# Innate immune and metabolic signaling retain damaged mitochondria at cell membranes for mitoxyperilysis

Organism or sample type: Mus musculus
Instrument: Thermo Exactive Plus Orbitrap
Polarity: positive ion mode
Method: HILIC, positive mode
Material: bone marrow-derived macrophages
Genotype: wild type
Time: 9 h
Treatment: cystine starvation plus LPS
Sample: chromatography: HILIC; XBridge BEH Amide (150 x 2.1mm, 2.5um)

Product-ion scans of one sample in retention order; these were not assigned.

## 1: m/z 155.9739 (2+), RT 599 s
58.065 69
70.958 34
72.937 10
83.049 5
88.968 9
90.948 4
111.984 36
129.995 7
132.958 100
150.969 81
155.974 10
173.985 5

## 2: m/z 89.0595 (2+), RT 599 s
58.029 49
71.068 9
72.044 23
72.081 17
72.937 32
74.998 5
75.496 17
77.999 11
87.004 100
89.060 67
90.948 32
96.009 14
99.948 4
108.958 21

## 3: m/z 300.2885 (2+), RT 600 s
56.050 7
57.070 11
60.045 17
63.007 9
67.054 3
69.070 5
71.086 8
77.022 3
81.070 5
83.085 6
85.101 5
86.060 5
95.085 8
97.028 4
97.101 4
109.101 3
136.062 100
137.065 8
240.268 3
252.268 3
254.284 15
264.268 5
270.278 46
282.278 31
300.289 25

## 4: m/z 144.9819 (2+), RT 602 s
62.929 15
103.955 5
121.966 100

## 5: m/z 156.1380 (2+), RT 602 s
58.065 61
70.958 35
72.937 11
83.049 5
88.968 9
90.948 5
111.984 35
129.995 8
132.958 100
150.969 82
156.138 16
173.985 5

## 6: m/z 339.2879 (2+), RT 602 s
55.054 25
56.050 12
57.034 23
57.070 21
61.011 15
67.054 21
69.070 53
71.086 12
79.054 6
81.070 27
83.085 45
85.101 6
93.070 13
95.085 31
97.065 6
97.101 28
98.060 20
104.053 64
107.085 10
109.101 15
111.080 3
111.117 8
120.081 100
121.101 18
123.117 5
131.049 3
135.117 12
136.062 20
146.063 31
149.060 4
149.132 6
166.086 35
339.288 9

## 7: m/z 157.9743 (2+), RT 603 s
57.935 7
75.945 5
93.956 6
98.961 4
116.972 100
131.995 9
134.958 9
152.969 37
170.980 6
175.985 4

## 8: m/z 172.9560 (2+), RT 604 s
90.903 48
108.914 9
131.930 55
149.940 100
167.951 6

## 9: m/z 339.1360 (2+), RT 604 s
55.055 23
56.050 12
57.034 24
57.070 20
61.011 18
67.054 19
69.070 47
71.086 13
79.054 6
81.070 24
83.085 43
85.101 5
93.070 12
95.085 29
97.065 6
97.101 25
98.060 22
104.053 70
107.085 9
109.101 14
111.080 4
111.117 6
120.081 100
121.101 15
123.117 4
128.053 5
131.049 3
135.117 11
136.062 32
146.063 34
149.059 4
149.132 6
166.086 36

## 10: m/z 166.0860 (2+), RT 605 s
120.081 100
124.087 7
131.049 3
166.086 4

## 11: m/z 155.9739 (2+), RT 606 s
58.065 61
70.958 33
72.937 10
83.049 5
88.968 7
90.948 4
111.984 38
129.995 7
132.958 100
150.969 78
155.974 9
173.985 5

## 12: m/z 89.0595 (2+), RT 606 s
55.055 5
55.935 5
58.029 24
72.044 10
72.081 13
72.937 32
74.998 13
75.496 15
77.999 7
84.501 10
87.004 100
89.060 48
90.948 39
96.009 20
99.948 9
108.958 25

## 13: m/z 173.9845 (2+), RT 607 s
56.050 7
61.011 5
70.958 10
72.937 6
86.006 30
88.968 5
90.903 9
90.948 6
91.904 6
104.053 11
111.984 31
128.016 24
129.995 22
131.930 6
131.974 100
132.011 15
132.929 7
132.958 50
149.940 10
149.985 63
150.940 9
150.969 70
155.974 29
173.985 33
191.995 9

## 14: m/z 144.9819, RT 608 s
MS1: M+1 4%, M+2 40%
62.929 16
103.955 4
121.966 100

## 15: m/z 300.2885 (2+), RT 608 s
56.050 8
57.070 11
60.045 18
63.007 8
67.054 3
69.070 5
71.085 9
77.022 4
81.070 7
83.085 7
85.101 6
86.060 5
95.085 8
97.028 4
97.101 4
109.101 4
136.062 100
137.065 8
240.268 4
252.268 3
254.284 16
264.268 6
270.278 53
282.278 36
300.289 28

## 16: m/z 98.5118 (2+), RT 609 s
54.034 16
56.050 19
57.045 65
57.935 7
69.033 8
70.029 15
71.060 17
72.937 7
81.045 62
82.029 7
82.065 9
87.004 100
90.948 8
96.009 17
108.958 3
113.964 48
131.974 26

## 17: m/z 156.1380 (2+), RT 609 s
58.065 64
70.958 33
72.937 10
83.049 4
88.968 7
90.948 4
111.984 36
129.995 6
132.958 100
150.969 81
156.138 18
173.985 4

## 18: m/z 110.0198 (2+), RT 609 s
77.999 8
87.004 100
96.009 16
113.964 22
131.974 14

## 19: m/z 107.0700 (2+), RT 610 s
63.044 7
66.034 7
79.054 7
80.050 5
89.060 100
91.054 6
107.070 4
110.591 4
119.652 3

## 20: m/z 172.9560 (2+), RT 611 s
90.903 43
108.914 9
131.930 52
149.940 100
167.951 6

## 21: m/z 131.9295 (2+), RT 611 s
62.929 14
86.006 3
86.096 3
88.004 4
90.903 100
108.914 20
121.966 11
126.924 7
131.930 10
149.940 21

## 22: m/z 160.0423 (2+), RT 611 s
59.930 4
87.026 4
88.021 3
95.951 4
114.037 100
118.967 50
133.991 4
136.954 4
142.032 4
154.965 21
160.043 46
172.975 3

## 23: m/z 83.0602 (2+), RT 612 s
55.055 39
56.050 64
72.937 3
83.060 100
90.948 3

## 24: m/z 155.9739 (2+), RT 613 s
58.065 43
70.958 34
72.937 9
83.049 3
88.968 7
90.948 4
111.984 35
129.995 6
132.958 100
150.969 76
155.974 8
173.985 5

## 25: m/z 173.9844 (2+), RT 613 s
56.050 10
61.011 9
70.958 10
72.937 5
86.006 14
88.968 4
90.903 7
90.948 4
91.903 6
104.053 17
111.984 21
128.016 11
129.995 20
131.930 4
131.974 100
132.011 7
132.930 4
132.958 50
149.940 8
149.985 52
150.940 6
150.969 60
155.974 27
173.985 30
191.995 8

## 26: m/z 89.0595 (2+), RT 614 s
55.935 8
58.029 11
72.044 3
72.081 8
72.937 31
74.998 12
75.496 14
77.999 9
84.003 4
84.501 5
86.505 4
87.004 100
89.060 21
90.948 36
96.009 11
99.948 8
108.958 24

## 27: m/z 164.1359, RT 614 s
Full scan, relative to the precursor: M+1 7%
57.070 4
58.073 4
72.937 23
89.060 4
90.063 4
90.948 18
99.948 5
113.964 100
131.974 43

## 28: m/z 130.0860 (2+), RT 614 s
67.054 17
69.070 59
70.065 37
71.049 6
77.999 8
84.081 24
86.006 3
86.506 5
87.004 84
88.076 5
88.112 5
88.908 8
89.060 21
94.065 6
95.049 18
96.009 11
98.512 4
112.076 68
113.060 5
113.964 10
130.086 100
131.974 7

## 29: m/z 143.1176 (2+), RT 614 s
57.070 1
59.061 5
71.060 6
72.937 1
84.081 4
85.065 1
90.948 1
96.081 4
98.060 2
102.091 3
125.107 25
132.958 1
143.118 100
150.969 2

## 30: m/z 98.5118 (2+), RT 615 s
54.034 5
56.050 9
57.045 24
70.029 12
71.060 3
72.937 9
77.999 9
81.045 25
87.004 100
90.948 10
96.009 13
108.958 7
113.964 49
131.974 18
